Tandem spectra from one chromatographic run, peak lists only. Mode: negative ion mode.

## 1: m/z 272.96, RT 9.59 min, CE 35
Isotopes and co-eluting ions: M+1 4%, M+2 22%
(114.975 5),(158.914 100),(199.000 2),(228.895 28)

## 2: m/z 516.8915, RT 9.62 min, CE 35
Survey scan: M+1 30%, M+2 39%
(273.018 6),(288.946 10),(402.913 100)

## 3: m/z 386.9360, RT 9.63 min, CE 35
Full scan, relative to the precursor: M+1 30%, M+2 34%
(273.022 100)

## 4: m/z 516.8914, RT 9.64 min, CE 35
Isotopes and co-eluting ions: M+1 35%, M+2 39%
(273.010 5),(289.015 9),(402.907 100)

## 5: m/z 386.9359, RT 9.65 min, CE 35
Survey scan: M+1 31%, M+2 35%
(272.957 100)

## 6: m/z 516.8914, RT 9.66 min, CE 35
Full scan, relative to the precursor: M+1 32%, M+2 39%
(272.985 6),(288.998 8),(402.909 100)

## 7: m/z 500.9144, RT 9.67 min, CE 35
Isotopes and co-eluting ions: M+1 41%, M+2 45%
(159.026 1),(273.028 53),(386.995 100)

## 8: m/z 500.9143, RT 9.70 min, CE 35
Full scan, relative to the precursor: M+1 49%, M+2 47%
(158.998 3),(272.968 53),(386.918 100)

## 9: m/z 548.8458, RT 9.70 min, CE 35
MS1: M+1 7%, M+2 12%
(174.998 2),(288.938 8),(304.937 19),(402.925 2),(418.907 27),(434.872 100)

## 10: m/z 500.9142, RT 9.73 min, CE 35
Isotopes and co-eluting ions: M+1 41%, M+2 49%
(159.003 2),(273.032 44),(386.965 100)

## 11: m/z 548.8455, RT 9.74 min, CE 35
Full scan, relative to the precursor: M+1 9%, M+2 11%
(174.974 1),(288.926 9),(304.981 17),(402.948 6),(418.899 33),(434.879 100)

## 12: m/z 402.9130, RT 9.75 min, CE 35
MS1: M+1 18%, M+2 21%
(274.041 3),(275.065 5),(288.990 100),(290.007 55),(290.941 77)

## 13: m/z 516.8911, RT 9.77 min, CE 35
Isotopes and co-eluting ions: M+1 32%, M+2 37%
(273.028 5),(274.030 2),(275.065 6),(288.980 11),(289.989 4),(291.042 4),(389.230 1),(402.941 62),(404.030 57),(404.943 100),(473.039 1)

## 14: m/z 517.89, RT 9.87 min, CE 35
(272.938 2),(274.103 4),(288.948 15),(290.033 6),(387.876 2),(401.881 1),(402.882 46),(403.997 100),(417.835 1),(428.104 1),(455.939 1),(471.055 1),(473.890 2)

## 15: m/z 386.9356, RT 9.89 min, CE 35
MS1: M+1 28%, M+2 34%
(259.084 1),(272.943 62),(273.990 37),(275.027 100),(314.764 1),(328.248 1),(342.192 2),(343.271 4),(344.897 2),(370.324 1)

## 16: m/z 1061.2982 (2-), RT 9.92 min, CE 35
(485.160 1),(503.372 1),(727.224 2),(798.464 1),(827.218 1),(849.259 3),(869.781 4),(879.332 31),(879.993 8),(889.231 1),(890.235 3),(899.520 9),(900.301 8),(909.532 4),(918.996 1),(946.721 4),(949.472 1),(950.799 21),(951.464 9),(967.167 3),(972.013 2),(972.614 2),(980.892 100),(981.961 1),(1002.140 8),(1011.007 3),(1069.342 10),(1457.647 2),(1475.265 2),(1477.495 2),(1619.569 1),(1637.419 9),(1638.423 2),(1679.539 3),(1701.968 1),(1961.621 38)

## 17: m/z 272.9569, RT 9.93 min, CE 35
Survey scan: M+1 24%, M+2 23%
(114.901 4),(116.841 5),(133.103 1),(158.976 100),(160.017 14),(160.876 88),(191.132 2),(200.891 4),(218.870 1),(227.135 2),(229.034 3),(230.988 58),(246.973 1),(256.215 1),(257.129 8)

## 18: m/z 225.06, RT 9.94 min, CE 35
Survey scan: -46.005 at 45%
(153.033 1),(177.017 1),(178.947 100),(180.785 3),(194.211 1),(194.983 2),(206.969 8)

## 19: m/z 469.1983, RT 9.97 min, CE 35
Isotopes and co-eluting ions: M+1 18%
(144.060 2),(156.892 1),(175.116 2),(179.100 6),(187.105 79),(192.126 9),(201.153 3),(208.878 1),(229.255 34),(235.173 21),(252.104 4),(253.277 76),(262.973 1),(271.114 90),(289.228 100),(305.143 2),(322.899 2),(371.356 4),(378.915 3),(379.929 3),(382.850 3),(394.869 6),(401.060 7),(409.129 2),(422.340 2),(423.113 20),(423.760 1),(425.850 7),(447.041 4)

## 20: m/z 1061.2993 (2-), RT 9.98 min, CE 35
(709.461 1),(737.898 3),(788.206 2),(798.759 4),(818.153 3),(879.418 12),(890.658 13),(899.567 5),(900.437 5),(901.746 1),(907.405 5),(909.240 5),(920.617 3),(950.795 36),(951.584 10),(960.325 4),(980.814 100),(981.470 27),(982.441 2),(986.808 3),(1011.132 7),(1040.552 3),(1043.591 2),(1069.355 10),(1070.323 1),(1111.517 3),(1142.747 2),(1416.599 1),(1475.488 6),(1476.491 4),(1619.686 2),(1637.465 9),(1781.677 2),(1782.833 2),(1967.658 1),(1990.910 2)

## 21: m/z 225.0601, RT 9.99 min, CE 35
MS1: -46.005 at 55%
(154.034 5),(163.137 6),(179.028 100),(181.095 6),(207.002 4)

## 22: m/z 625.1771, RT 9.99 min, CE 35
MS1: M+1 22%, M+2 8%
(182.140 2),(223.150 2),(284.030 3),(505.223 1),(564.241 100),(565.384 12),(579.073 3),(596.671 2)

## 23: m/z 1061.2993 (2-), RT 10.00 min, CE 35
(879.279 4),(879.998 2),(899.802 2),(900.571 1),(909.251 1),(950.924 5),(951.581 2),(980.949 17),(981.918 1),(1001.885 1),(1475.406 1),(1637.467 2),(1973.752 100)

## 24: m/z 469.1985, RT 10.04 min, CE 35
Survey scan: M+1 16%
(143.034 1),(144.973 3),(179.115 1),(187.068 50),(192.131 6),(201.171 2),(203.181 1),(207.229 2),(229.137 30),(235.196 6),(240.999 1),(253.251 63),(263.035 4),(271.087 43),(289.219 100),(378.828 1),(397.002 1),(400.757 1),(414.096 3),(423.031 7)

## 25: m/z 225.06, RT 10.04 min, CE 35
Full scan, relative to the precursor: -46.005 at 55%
(110.002 2),(154.088 28),(160.951 1),(163.120 11),(165.108 1),(178.976 100),(181.067 3),(207.095 22)

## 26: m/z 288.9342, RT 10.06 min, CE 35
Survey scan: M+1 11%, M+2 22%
(131.062 1),(158.966 10),(167.089 2),(174.916 100),(229.279 3),(243.031 2),(245.000 37),(253.124 3),(260.877 3),(271.188 11)

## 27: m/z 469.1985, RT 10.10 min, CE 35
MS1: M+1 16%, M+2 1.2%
(145.059 1),(157.035 2),(167.065 5),(179.074 1),(185.198 2),(187.163 29),(191.903 7),(197.140 1),(210.900 2),(229.157 36),(235.134 14),(253.159 48),(263.111 6),(271.227 51),(289.185 100),(322.823 1),(409.355 3),(422.882 6),(425.009 2),(450.884 1)

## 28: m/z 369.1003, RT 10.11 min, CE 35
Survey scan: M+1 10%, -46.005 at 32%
(323.096 100),(325.339 3),(350.982 3),(351.861 1)

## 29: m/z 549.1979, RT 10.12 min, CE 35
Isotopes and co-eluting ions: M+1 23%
(208.116 16),(225.229 5),(267.082 4),(291.013 1),(309.203 34),(323.327 4),(333.309 5),(341.056 3),(351.296 32),(369.308 100),(403.102 4),(419.041 3),(435.215 3),(457.227 2),(473.069 3),(475.157 4),(489.336 3),(503.046 8),(505.923 5),(513.007 4),(520.896 4),(525.885 5)

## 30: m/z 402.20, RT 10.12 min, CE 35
(128.037 9),(144.835 7),(238.007 6),(256.089 58),(272.942 2),(273.944 2),(284.100 2),(286.171 3),(289.018 9),(327.964 1),(331.039 2),(340.200 3),(355.907 3),(357.070 1),(384.208 100)

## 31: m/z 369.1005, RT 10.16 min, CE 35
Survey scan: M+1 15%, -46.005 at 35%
(323.179 100),(351.158 3)

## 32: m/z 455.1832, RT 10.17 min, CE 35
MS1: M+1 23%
(140.860 3),(153.109 5),(165.065 6),(172.985 16),(178.935 6),(195.231 1),(197.025 2),(215.139 35),(221.063 9),(239.216 13),(257.149 29),(263.193 3),(266.260 1),(275.191 100),(291.352 1),(310.139 5),(329.350 3),(349.134 1),(366.875 1),(367.781 1),(369.158 2),(387.440 2),(406.710 2),(409.053 23),(431.843 6),(436.814 6),(437.443 2),(438.165 8),(439.203 3)

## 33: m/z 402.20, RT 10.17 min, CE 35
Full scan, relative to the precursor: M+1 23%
(128.081 17),(145.058 4),(238.130 2),(256.156 59),(262.163 2),(288.933 7),(305.030 1),(355.971 11),(356.898 1),(367.232 3),(374.178 2),(384.234 100)

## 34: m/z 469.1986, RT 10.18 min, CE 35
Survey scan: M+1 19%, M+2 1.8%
(142.989 2),(168.040 7),(187.113 9),(188.099 20),(192.025 4),(211.166 9),(229.229 51),(230.039 27),(235.221 12),(242.096 3),(253.165 14),(254.289 38),(264.182 4),(271.065 32),(272.271 51),(276.931 3),(289.036 95),(290.208 100),(294.052 6),(335.963 5),(379.984 8),(381.150 1),(397.382 2),(424.283 76),(442.848 8),(451.999 21)

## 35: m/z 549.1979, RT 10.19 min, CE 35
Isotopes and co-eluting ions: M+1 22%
(154.028 1),(190.208 1),(208.034 20),(225.094 3),(267.118 9),(305.127 1),(309.152 61),(333.123 2),(351.159 65),(369.341 100),(414.034 1),(419.023 1),(435.222 2),(474.994 2),(475.957 3),(482.300 5),(503.019 14),(504.928 2),(506.157 1),(522.901 2),(530.774 5)

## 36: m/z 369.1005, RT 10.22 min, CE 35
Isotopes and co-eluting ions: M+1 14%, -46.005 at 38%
(305.071 1),(323.185 100)

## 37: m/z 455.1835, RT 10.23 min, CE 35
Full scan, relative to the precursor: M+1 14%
(153.131 14),(170.975 3),(173.122 4),(215.062 22),(221.200 13),(239.213 5),(257.087 15),(275.216 100),(301.344 2),(327.874 2),(365.190 1),(370.657 3),(383.162 3),(408.928 3),(420.213 2),(437.442 16),(438.365 14),(442.982 1)

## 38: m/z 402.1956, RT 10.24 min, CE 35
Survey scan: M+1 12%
(128.027 11),(144.962 3),(239.193 2),(256.187 61),(273.012 3),(288.882 4),(330.066 1),(355.886 3),(357.974 2),(374.109 1),(384.210 100),(385.041 3)

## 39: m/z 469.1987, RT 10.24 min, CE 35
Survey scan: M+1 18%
(167.996 3),(173.101 3),(179.022 3),(187.229 3),(209.251 2),(229.141 23),(230.060 27),(235.132 5),(244.001 6),(253.098 26),(254.145 20),(271.055 21),(272.219 33),(289.323 53),(290.174 100),(341.201 3),(378.102 1),(379.712 9),(410.032 4),(412.022 3),(424.183 52),(424.955 1),(425.852 2),(442.340 7),(444.917 2),(452.017 4),(453.117 8)

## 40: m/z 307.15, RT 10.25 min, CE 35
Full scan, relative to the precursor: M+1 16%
(100.920 12),(144.953 29),(148.961 1),(159.081 2),(160.954 5),(175.202 3),(178.958 1),(187.005 38),(190.899 2),(202.932 2),(217.138 100),(229.136 8),(239.080 4),(247.049 17),(251.191 2),(253.145 2),(259.164 11),(261.045 43),(262.968 14),(263.923 5),(271.064 15),(277.326 5),(289.151 77)

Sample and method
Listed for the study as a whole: food metagenome, blank sample
MS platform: LTQ-FT (Thermo Fisher Scientific)
Sample: food: Liquid milk; organism: food metagenome
Dataset: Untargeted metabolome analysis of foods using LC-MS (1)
